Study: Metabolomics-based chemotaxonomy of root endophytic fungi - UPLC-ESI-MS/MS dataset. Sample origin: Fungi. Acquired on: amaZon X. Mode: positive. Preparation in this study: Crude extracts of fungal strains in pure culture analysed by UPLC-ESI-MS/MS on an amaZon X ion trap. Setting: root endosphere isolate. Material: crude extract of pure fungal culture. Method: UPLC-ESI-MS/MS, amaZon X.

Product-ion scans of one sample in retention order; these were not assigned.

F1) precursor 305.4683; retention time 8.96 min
# s (above 30% of base peak)
223.067 / 245.066 / 247.046 / 248.054 / 249.116 / 258.991 / 275.963 / 280.801 / 282.819 / 285.807 / 286.250 / 289.978
# m (10-30%)
186.022 / 232.084

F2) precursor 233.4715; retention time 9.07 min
# s (above 30% of base peak)
145.053 / 163.181 / 177.022 / 191.880 / 215.202 / 217.116 / 218.053 / 219.021
# m (10-30%)
112.115 / 161.147 / 162.959 / 204.959 / 215.871 / 223.990

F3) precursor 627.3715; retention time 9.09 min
# s (above 30% of base peak)
338.191 / 610.200 / 611.249 / 612.227
# m (10-30%)
274.093 / 275.090 / 292.101 / 356.183 / 425.257 / 496.305 / 524.272 / 582.204 / 601.248 / 609.224

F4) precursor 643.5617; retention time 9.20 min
# s (above 30% of base peak)
625.227 / 626.231
# m (10-30%)
288.045 / 306.072 / 599.287 / 600.233
# w (below 10%)
289.111 / 338.184 / 425.230 / 494.266 / 538.281 / 598.206 / 601.302 / 627.191

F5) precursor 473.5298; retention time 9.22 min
# s (above 30% of base peak)
455.330
# m (10-30%)
456.318 / 457.301
# w (below 10%)
233.104 / 437.281 / 439.355

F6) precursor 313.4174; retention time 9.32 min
# s (above 30% of base peak)
227.145 / 228.179 / 267.211 / 295.175
# m (10-30%)
187.190 / 211.159 / 213.114 / 225.148 / 231.134 / 243.166 / 253.167 / 257.106 / 268.210 / 277.169

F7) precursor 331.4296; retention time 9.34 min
# s (above 30% of base peak)
313.190
# m (10-30%)
267.198 / 295.188 / 314.205
# w (below 10%)
227.156 / 228.200 / 268.196 / 277.169

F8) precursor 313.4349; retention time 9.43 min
# s (above 30% of base peak)
227.203 / 228.216 / 253.220 / 267.182 / 295.166
# m (10-30%)
211.159 / 213.094 / 225.139 / 229.142 / 243.120 / 257.191 / 268.156 / 277.165 / 296.273

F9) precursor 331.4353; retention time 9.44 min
# s (above 30% of base peak)
313.169
# m (10-30%)
227.160 / 267.187 / 295.172 / 314.164
# w (below 10%)
277.180

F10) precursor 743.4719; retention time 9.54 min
# s (above 30% of base peak)
725.283 / 726.259
# m (10-30%)
727.253
# w (below 10%)
447.192 / 463.141 / 723.342

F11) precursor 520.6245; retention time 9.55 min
# s (above 30% of base peak)
502.270 / 503.261
# m (10-30%)
184.067

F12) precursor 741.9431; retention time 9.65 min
# s (above 30% of base peak)
461.125 / 723.245 / 724.229
# m (10-30%)
299.122 / 462.106 / 725.267
# w (below 10%)
300.067 / 463.073

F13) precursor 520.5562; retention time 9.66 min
# s (above 30% of base peak)
502.291 / 503.289
# m (10-30%)
184.054
# w (below 10%)
504.265

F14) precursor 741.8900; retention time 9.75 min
# s (above 30% of base peak)
723.275 / 724.233 / 725.265
# m (10-30%)
299.103
# w (below 10%)
317.094 / 447.173 / 461.143 / 707.298

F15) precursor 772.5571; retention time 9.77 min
# s (above 30% of base peak)
492.053
# m (10-30%)
492.996 / 510.047 / 610.135 / 611.129 / 754.119 / 755.153
# w (below 10%)
490.007 / 491.041 / 511.036 / 609.208 / 728.156 / 752.176

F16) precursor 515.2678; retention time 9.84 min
# s (above 30% of base peak)
235.147 / 263.158
# m (10-30%)
264.103 / 281.133
# w (below 10%)
236.159 / 497.199 / 498.261

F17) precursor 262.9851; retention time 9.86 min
# s (above 30% of base peak)
123.062 / 149.073 / 161.048 / 163.070 / 245.136
# m (10-30%)
175.093 / 177.005 / 189.160 / 235.169
# w (below 10%)
151.038 / 165.087 / 191.179 / 233.134 / 243.100

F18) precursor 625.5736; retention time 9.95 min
# s (above 30% of base peak)
271.114 / 287.054 / 375.162 / 513.236 / 553.302
# m (10-30%)
199.091 / 227.054 / 243.010 / 331.135 / 347.116 / 376.208 / 392.157 / 514.196 / 572.428

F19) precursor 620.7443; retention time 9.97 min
# s (above 30% of base peak)
603.267
# m (10-30%)
277.159 / 491.205 / 604.347
# w (below 10%)
265.058 / 299.215 / 309.114 / 321.139 / 447.161 / 515.215 / 560.310 / 602.834 / 605.300

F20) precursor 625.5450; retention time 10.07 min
# s (above 30% of base peak)
271.121 / 287.120 / 375.225 / 419.191 / 513.203 / 553.259 / 606.204 / 606.542 / 607.386
# m (10-30%)
257.177 / 331.116 / 391.213 / 514.125 / 554.260

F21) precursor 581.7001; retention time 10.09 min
# s (above 30% of base peak)
331.106 / 375.153 / 469.214 / 509.250
# m (10-30%)
227.178 / 243.099 / 257.125 / 315.191 / 347.120 / 470.257 / 510.147 / 536.194 / 562.294 / 564.266

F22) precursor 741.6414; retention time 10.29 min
# s (above 30% of base peak)
723.289 / 724.241
# m (10-30%)
461.143
# w (below 10%)
299.125 / 462.087 / 725.269

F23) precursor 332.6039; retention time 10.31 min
# s (above 30% of base peak)
240.273
# m (10-30%)
241.300 / 313.160
# w (below 10%)
314.114

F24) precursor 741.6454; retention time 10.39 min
# s (above 30% of base peak)
723.281 / 724.241
# m (10-30%)
461.140 / 725.221
# w (below 10%)
299.106 / 462.151

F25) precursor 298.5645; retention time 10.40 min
# s (above 30% of base peak)
180.048 / 280.032
# m (10-30%)
113.086 / 152.991 / 185.916 / 279.234 / 281.242
# w (below 10%)
141.084 / 172.959 / 199.959 / 219.241 / 268.897 / 280.780 / 283.272

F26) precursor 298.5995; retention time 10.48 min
# s (above 30% of base peak)
127.053 / 180.022 / 270.334 / 278.992 / 279.768
# m (10-30%)
153.050 / 181.179 / 183.116 / 216.771 / 280.012
# w (below 10%)
215.010

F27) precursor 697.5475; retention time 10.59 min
# s (above 30% of base peak)
679.250 / 680.211
# m (10-30%)
681.213
# w (below 10%)
417.133 / 447.174

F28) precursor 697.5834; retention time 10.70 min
# s (above 30% of base peak)
679.232 / 680.203
# m (10-30%)
681.230
# w (below 10%)
417.082 / 447.196

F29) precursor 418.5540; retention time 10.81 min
# s (above 30% of base peak)
382.166 / 400.202
# m (10-30%)
229.137 / 272.169 / 293.080 / 354.201 / 372.242 / 383.178 / 401.218
# w (below 10%)
172.045 / 333.138 / 358.251 / 373.197 / 399.304

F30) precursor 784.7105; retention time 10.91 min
# s (above 30% of base peak)
781.480 / 782.484
# m (10-30%)
343.152 / 505.144
# w (below 10%)
506.065 / 765.485 / 766.553 / 767.265
